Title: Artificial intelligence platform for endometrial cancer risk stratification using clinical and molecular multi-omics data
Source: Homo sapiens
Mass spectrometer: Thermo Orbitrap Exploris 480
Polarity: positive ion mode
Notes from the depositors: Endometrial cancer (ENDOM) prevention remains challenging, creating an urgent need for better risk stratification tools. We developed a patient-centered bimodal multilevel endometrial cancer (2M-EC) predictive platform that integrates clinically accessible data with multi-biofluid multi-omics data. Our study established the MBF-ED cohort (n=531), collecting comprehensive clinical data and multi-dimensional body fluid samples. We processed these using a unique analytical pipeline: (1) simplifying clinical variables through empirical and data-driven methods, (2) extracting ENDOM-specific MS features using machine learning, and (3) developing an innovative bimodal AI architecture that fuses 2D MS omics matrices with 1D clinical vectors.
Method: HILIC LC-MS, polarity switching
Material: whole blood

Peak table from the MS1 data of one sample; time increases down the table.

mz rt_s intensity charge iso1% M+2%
216.030 320 1.3e6 - - -
398.033 320 1.2e6 - - -
429.174 320 6.0e5 - - -
95.049 321 5.3e6 1 8 -
520.340 321 4.4e6 1 30 -
518.321 321 3.6e6 1 30 -
74.024 321 3.2e6 - - -
522.355 321 2.3e6 1 25 -
304.300 321 1.5e6 - - -
544.338 321 1.5e6 - - -
542.321 321 1.4e6 - - -
175.119 321 1.4e6 - - -
239.106 321 1.4e6 - - -
616.176 321 1.2e6 - - -
546.353 321 1.1e6 - - -
534.295 321 8.5e5 - - -
780.551 321 6.5e5 1 39 -
760.581 321 6.0e5 - - -
287.244 321 5.9e5 - - -
784.582 321 5.7e5 - - -
455.261 321 5.6e5 - - -
612.337 321 4.9e5 - - -
811.033 321 4.7e5 - - -
107.049 321 4.7e5 - - -
246.145 321 1.8e6 - - -
186.087 321 1.3e6 - - -
268.127 321 1.2e6 - - -
217.118 321 9.2e5 - - -
273.019 321 6.4e5 - - -
109.065 321 6.2e5 - - -
196.023 321 4.6e5 - - -
827.390 321 4.6e5 1 53 -
73.084 322 5.9e6 - - -
277.062 322 1.6e6 - - -
120.052 322 1.5e6 - - -
592.369 322 1.0e6 - - -
103.054 322 8.7e5 - - -
420.015 322 7.4e5 - - -
80.050 322 7.1e5 - - -
286.129 322 5.3e5 - - -
